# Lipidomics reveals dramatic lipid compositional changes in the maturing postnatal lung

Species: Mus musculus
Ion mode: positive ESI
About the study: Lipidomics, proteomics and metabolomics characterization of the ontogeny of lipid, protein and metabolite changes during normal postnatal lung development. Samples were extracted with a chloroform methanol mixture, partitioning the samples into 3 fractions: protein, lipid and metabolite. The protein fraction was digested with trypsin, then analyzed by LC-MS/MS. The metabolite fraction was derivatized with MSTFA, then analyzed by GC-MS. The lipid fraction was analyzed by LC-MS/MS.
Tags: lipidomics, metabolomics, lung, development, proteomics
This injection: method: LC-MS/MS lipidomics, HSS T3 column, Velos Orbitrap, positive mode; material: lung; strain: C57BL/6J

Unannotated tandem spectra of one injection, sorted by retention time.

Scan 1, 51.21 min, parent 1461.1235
729.5708 56
732.5625 79
743.7106 4
746.5535 10
915.5762 100

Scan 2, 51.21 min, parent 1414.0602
706.6326 40
707.5618 94
708.5273 100
709.5369 37
720.4730 4
721.6234 11
722.6300 13
723.6267 6
890.6653 5
891.6886 7
892.6434 5
1356.0807 7

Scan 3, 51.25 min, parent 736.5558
124.9989 8
184.0718 100
185.0754 43
186.0761 46
187.0798 11

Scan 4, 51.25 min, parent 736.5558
184.0288 100
185.0062 51
185.9889 57
187.0017 14

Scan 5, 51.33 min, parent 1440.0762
706.5273 55
707.5334 100
708.5186 54
720.6140 7
721.5486 13
722.5836 7
732.5673 58
733.5414 97
734.6183 63
746.5284 8
747.6200 16
748.6555 9
889.6626 4
890.6495 7
916.6517 7
917.6035 6
1380.8400 8

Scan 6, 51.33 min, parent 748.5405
183.9717 100
565.5280 9
607.4265 4
688.4762 4
689.5201 40
730.5526 42

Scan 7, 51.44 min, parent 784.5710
183.9927 100
184.9753 22
186.0423 11
643.5857 14
766.4633 6

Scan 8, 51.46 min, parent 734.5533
184.0201 100
184.9872 30
185.9963 15

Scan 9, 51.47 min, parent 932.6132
493.0113 27
574.3657 20
619.3052 22
627.6453 27
636.4784 21
650.5557 21
653.5200 20
672.3677 44
706.5719 27
733.6958 25
746.3929 31
747.3765 19
748.3923 21
749.4978 79
807.6185 22
872.5280 95
914.5377 100
915.7826 22

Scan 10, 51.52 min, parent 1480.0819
730.6331 4
732.5718 42
733.6350 4
746.7113 8
747.5994 10
748.5483 100
762.5349 11
931.6619 6
1421.0023 10

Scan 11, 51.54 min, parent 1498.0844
692.5048 4
732.5727 67
733.5310 33
734.6063 20
746.5609 15
764.5742 21
765.6102 49
766.5590 100
779.7890 4
780.7438 13
792.7448 3
806.5327 5
915.6487 9
948.6200 3
949.6733 5
1439.0132 5

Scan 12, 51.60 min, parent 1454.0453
706.5695 44
707.5391 27
720.5881 7
721.5360 21
722.5015 26
723.5294 16
732.7798 8
733.6403 26
734.6942 14
735.6750 8
748.6153 87
749.5439 100
750.5592 10
806.6796 7
831.3682 7
1396.0540 38
1437.0309 7
1437.8794 7

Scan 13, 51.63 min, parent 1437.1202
687.6157 4
704.7748 13
705.6301 75
732.4957 100
733.5745 10
734.4009 5
746.6071 13
915.5857 100
916.6135 7
917.5709 9

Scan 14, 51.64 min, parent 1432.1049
517.4187 23
624.4260 36
700.4050 84
703.5093 57
716.4664 41
726.3408 26
727.6340 21
729.6459 66
732.7472 100
748.6824 20
806.5359 55
807.6085 30
822.6246 19
912.8395 59
1249.2867 21
1335.6013 44
1372.9047 20
1414.2510 17

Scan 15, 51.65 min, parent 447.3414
85.0907 20
141.0623 70
149.0548 7
289.0685 100
307.1486 37
429.3940 7
431.1697 7

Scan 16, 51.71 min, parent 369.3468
135.1150 9
147.1153 15
161.1314 12
185.8557 6
188.9153 6
218.1677 6
243.2063 7
251.0631 5
327.0738 9
369.3482 100

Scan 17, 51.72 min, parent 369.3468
135.0254 31
147.0934 29
148.9895 33
161.1228 38
165.1225 31
184.0136 45
189.1097 49
203.1344 74
219.2506 68
233.2208 36
243.1411 52
245.1559 33
257.2312 100
259.2171 56
273.2662 29
326.9888 45
351.1896 50
352.3652 59

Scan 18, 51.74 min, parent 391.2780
148.9728 100
166.9953 22
261.0442 18
279.0781 86
280.0789 3
374.1902 4
381.7755 3

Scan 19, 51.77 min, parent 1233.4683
400.4540 16
443.2823 19
734.7257 14
738.5872 24
746.6649 20
770.7926 16
831.7211 15
875.9761 15
897.9962 18
927.3918 19
942.7671 14
1016.2343 17
1051.0790 36
1069.2317 22
1174.0771 33
1174.8026 100
1197.7513 18
1199.0353 26

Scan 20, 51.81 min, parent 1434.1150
367.3170 13
670.4417 19
702.6602 45
705.5864 54
707.5815 5
716.4619 11
728.9710 12
729.7122 100
732.5201 47
733.6360 4
747.7419 3
888.8198 50
912.5289 76
913.8118 21
916.0424 18
1005.7211 8
1251.0629 7
1375.1210 5

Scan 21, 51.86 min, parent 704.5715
183.9583 100
184.9188 13
686.6063 11

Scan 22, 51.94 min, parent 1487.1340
704.9395 4
705.5801 52
754.5337 4
755.6156 7
782.5580 100
783.5853 3
796.5375 9
964.9938 4
965.6255 92

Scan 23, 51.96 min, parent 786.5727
184.0718 100
185.0753 40
186.0761 41
187.0797 9

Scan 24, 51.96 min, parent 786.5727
184.0082 100
184.9941 45
186.0215 56
186.9937 13

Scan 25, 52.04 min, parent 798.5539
184.0129 97
478.5620 8
496.4544 5
615.5976 16
738.5944 6
739.6630 71
780.6699 100
781.6809 5

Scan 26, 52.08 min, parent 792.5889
184.0261 100
605.6194 7
606.6662 9
607.5685 38
623.5714 62
650.6663 4
651.6541 19

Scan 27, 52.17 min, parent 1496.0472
704.6525 23
714.5142 72
715.5287 100
728.5164 12
732.7220 49
733.4988 19
763.5413 16
764.5057 68
765.6665 83
774.6083 14
782.8593 40
783.6491 76
796.7502 16
817.7876 18
868.8677 22
1438.3041 13
1467.0873 14
1479.0516 12

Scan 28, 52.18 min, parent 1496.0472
690.6298 18
706.6143 16
714.5980 80
730.6283 14
732.6289 55
733.6649 23
736.7113 14
737.5922 19
749.6420 13
761.6125 61
763.4307 38
764.6440 50
766.8990 13
782.6375 100
915.6769 13
1356.1687 14
1437.0641 33
1477.7961 13

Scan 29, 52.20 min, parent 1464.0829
706.5319 18
707.5714 12
732.5819 98
733.5886 100
746.6373 14
747.5570 13
758.5973 18
759.5718 19
915.7360 5
916.6809 7
942.6495 3
1406.1133 8

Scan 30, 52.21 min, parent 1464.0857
706.5516 19
720.6179 3
732.5486 100
746.6296 16
758.5654 21
915.5840 7
1405.0203 4

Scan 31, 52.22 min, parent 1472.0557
688.4381 8
690.4847 89
704.5947 15
706.6333 22
714.6686 18
732.5978 7
740.6561 14
758.5812 18
766.5143 37
767.4197 11
780.6441 9
782.6648 100
831.6343 7
949.9143 5
950.8992 7
965.8068 12
1289.1655 4
1454.0378 10

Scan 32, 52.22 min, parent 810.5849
183.9762 100
184.9795 26
186.0033 13
792.4227 3

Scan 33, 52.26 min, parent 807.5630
184.0240 100
184.9702 12
747.4741 8
748.5021 12

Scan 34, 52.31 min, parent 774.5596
183.9927 100
386.2586 3
388.2208 6
389.2049 8
390.1709 7
496.3692 3
590.5012 7
591.4733 14
633.5593 8
714.5022 20
715.5155 53
756.5453 82
757.4777 6

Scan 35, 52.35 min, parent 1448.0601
664.7180 12
688.5114 15
690.4576 84
692.3906 21
704.5161 20
706.8004 14
716.5961 20
733.7903 12
742.6315 19
758.5646 100
772.7248 26
782.7911 12
796.7130 14
899.6409 12
941.5475 21
1388.2958 17
1388.9382 29
1429.9281 42

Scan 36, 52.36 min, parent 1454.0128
549.5789 39
623.4723 45
678.4816 21
690.3615 20
695.6149 29
696.4781 35
720.6656 55
721.5995 24
722.6056 14
732.4851 28
733.6865 47
758.6876 100
759.6562 21
760.5970 15
764.6248 40
774.6744 19
1408.0758 76
1435.9930 66

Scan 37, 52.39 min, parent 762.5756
124.9988 4
184.0717 100
185.0753 39
186.0760 45
187.0795 9

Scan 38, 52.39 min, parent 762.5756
183.9966 100
185.0074 52
186.0150 54
187.0394 14
524.4318 6
621.5066 7

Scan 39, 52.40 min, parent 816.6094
184.0548 10
631.5894 38
675.5667 100
756.5878 5
758.5908 21
798.6031 7

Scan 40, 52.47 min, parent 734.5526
183.9983 100
184.9943 25
186.0102 11
350.2684 32
385.3047 15
716.5686 7

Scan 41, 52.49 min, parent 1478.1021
720.5392 90
734.5476 13
758.5528 100
772.6103 12
903.6112 5
941.6257 6
1419.0245 6

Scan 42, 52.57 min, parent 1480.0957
720.5449 59
721.5504 81
722.6549 60
734.5549 16
735.6968 10
736.7538 11
758.6093 57
759.5768 100
760.6492 54
772.6110 8
773.6188 17
774.6683 15
903.7551 4
904.6952 6
905.6923 6
942.8318 6
943.7401 6
1421.0504 8

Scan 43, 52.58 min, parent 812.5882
124.9989 4
184.0719 100
185.0754 37
186.0761 35
187.0796 7
207.9964 11

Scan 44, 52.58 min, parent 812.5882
183.9960 100
184.9908 40
185.9977 41
186.9905 7
207.9352 17
605.5692 13
627.6074 19
671.5269 13
714.6495 8
725.5933 15
753.4781 5
769.5709 12
794.4700 5

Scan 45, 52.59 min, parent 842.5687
184.0202 4
655.6058 10
656.6279 21
657.5925 100
701.6241 10
824.5704 4

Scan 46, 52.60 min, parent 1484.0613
675.6812 22
676.3031 38
722.6573 21
723.5990 38
726.6207 42
760.7034 100
761.7134 48
762.6451 23
764.4844 22
791.7032 43
808.6859 61
941.5486 33
992.0530 23
1326.0951 22
1425.1313 27
1450.0469 31
1465.9489 63
1466.8265 45

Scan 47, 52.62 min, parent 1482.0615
184.0716 100
185.0753 22
186.0757 8
359.3091 5
442.1848 6
595.4139 7
613.5729 5
623.4569 6
638.8353 6
682.9169 5
718.5574 6
847.4868 6
994.1471 8
1108.4531 5
1229.3995 6
1233.3169 10
1298.0143 8
1403.2378 7

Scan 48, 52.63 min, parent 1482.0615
720.5224 24
721.7444 43
722.5712 55
723.5964 46
724.6232 10
734.8252 11
737.7031 10
758.5931 11
759.6597 79
760.6522 100
761.6182 40
762.6569 21
773.7615 13
774.6603 26
775.6703 24
776.5310 8
846.9517 8
903.5408 11

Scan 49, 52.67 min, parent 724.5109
184.0645 4
359.2154 20
360.2159 29
361.2134 23
364.2402 73
365.2355 100
366.1935 55
583.4946 15
706.5048 42

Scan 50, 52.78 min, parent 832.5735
184.0381 100
647.5588 3
648.6080 4
649.5644 16
772.5178 22
773.5099 99
814.6340 4

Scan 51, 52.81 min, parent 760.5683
183.9923 100
185.0078 30
185.9792 12

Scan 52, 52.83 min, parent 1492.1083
732.5969 64
733.5803 100
734.5731 67
746.5446 8
747.5721 16
748.5718 9
758.5839 70
759.6041 86
760.5468 59
772.6307 8
773.6742 19
774.6473 14
916.7029 5
917.6429 4
942.7429 8
943.6526 4
1433.1847 14

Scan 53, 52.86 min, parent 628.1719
237.0400 100
238.0191 35
239.0254 63
311.0950 15
312.1112 5
313.0321 15
341.2501 5
579.1497 5
610.4390 5
611.0941 9

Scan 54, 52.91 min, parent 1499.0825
690.4910 57
691.4773 56
704.6993 7
705.6755 7
808.5531 80
809.6007 100
822.5791 12
823.5198 12
991.5848 3
992.6410 9
1440.0747 7

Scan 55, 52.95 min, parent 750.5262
184.0998 4
361.2590 13
362.2344 25
363.2468 17
388.2053 75
389.2305 100
390.2130 64
609.4840 16
732.5049 33

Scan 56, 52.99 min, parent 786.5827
183.9990 100
185.0313 27
186.0168 10
645.4924 4
743.5247 6

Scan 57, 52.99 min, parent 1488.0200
679.3859 7
680.3700 5
704.6390 5
706.5830 100
720.5051 5
730.5911 25
748.5029 7
758.5790 15
768.6514 6
782.6433 90
783.5123 6
784.9900 8
796.5742 12
808.6118 6
889.5278 9
967.7782 4
968.7666 5
1428.9419 7

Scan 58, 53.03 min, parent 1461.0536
599.3568 15
690.6130 21
703.2360 14
704.5923 66
718.5951 18
732.6989 39
740.4282 46
755.5424 16
758.6437 97
759.6591 67
771.4266 29
773.7215 21
784.5822 35
886.3350 19
941.6401 100
942.5928 99
1278.9158 26
1444.0094 14

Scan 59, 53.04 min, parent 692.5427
184.0717 100
185.0753 25
186.0760 11
692.5449 5

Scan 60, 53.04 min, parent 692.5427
183.9948 100
184.9742 28
185.9704 13
451.2726 3
452.3727 3
551.5105 8

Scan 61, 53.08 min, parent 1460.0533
634.4611 22
678.3895 39
692.8123 16
702.4501 100
704.4480 19
728.5267 24
752.4743 20
754.8152 81
758.4249 60
769.6140 39
770.7413 18
772.6009 26
782.6637 14
784.6720 30
810.5231 22
875.9449 21
885.6685 15
889.7726 16

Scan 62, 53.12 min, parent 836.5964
183.9983 100
184.9751 24
186.0142 8
651.5452 87
818.5725 8

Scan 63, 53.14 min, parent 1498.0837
690.5347 70
704.5582 10
808.5834 100
822.5657 13
873.5427 4
991.6412 8
1439.1412 4

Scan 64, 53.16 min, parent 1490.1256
706.6458 27
707.6249 28
721.6665 5
732.5723 93
733.5849 90
746.5752 12
747.6245 14
758.5757 96
759.5746 100
772.6528 12
773.7333 16
784.6147 33
785.6240 32
799.6854 7
916.7063 6
941.5618 5
942.7366 7
1432.0271 17

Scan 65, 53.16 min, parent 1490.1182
706.5332 31
720.5623 5
732.5104 96
746.5560 13
758.5614 100
772.5685 14
783.7512 3
784.5555 38
798.5718 5
915.5710 5
941.6593 6
1430.9813 9

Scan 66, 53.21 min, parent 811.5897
124.9990 4
184.0718 100
185.0754 30
186.0761 22

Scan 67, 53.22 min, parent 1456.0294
575.5630 72
599.5586 82
690.5229 13
694.5097 7
707.5955 7
710.3899 5
716.5372 37
720.4771 6
721.4598 11
723.6862 18
736.5377 16
737.8030 15
740.6169 100
748.7803 6
749.7762 8
766.5847 7
855.5570 5
1381.7363 6

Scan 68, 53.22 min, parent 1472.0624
690.5714 62
691.4507 4
704.6109 10
782.5973 100
796.5972 13
873.7316 3
965.7867 12
1413.0421 5

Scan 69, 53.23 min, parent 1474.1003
690.5091 72
691.4896 4
704.5760 9
783.6580 4
784.5801 100
798.5547 15
873.6205 5
967.6053 8
1415.0775 5

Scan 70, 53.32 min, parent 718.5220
575.5475 10
576.5786 14
577.4963 100

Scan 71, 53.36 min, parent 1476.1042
690.5173 47
691.5427 68
692.5311 44
704.5916 6
705.5532 8
706.5067 4
784.5826 56
785.6021 100
786.5785 68
798.6505 6
799.6312 12
800.6537 8
968.6466 6
969.7529 8
1416.9982 11

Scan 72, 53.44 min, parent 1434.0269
574.6176 14
575.4229 100
576.8545 33
577.5560 33
650.7462 14
675.4333 23
676.5305 5
690.6180 39
716.6576 89
718.6414 28
742.5621 31
757.7483 15
784.8163 36
786.6322 25
859.4215 10
1310.0948 18

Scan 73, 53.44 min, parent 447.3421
85.0951 19
99.0867 16
141.0597 64
148.9935 7
289.0562 100
307.1690 30
431.1865 5

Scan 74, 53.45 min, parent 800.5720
183.9957 100
414.2718 3
415.3057 3
416.3236 3
615.6705 3
617.5969 6
659.5563 18
740.5059 11
741.5090 25
782.5586 88
783.4535 4
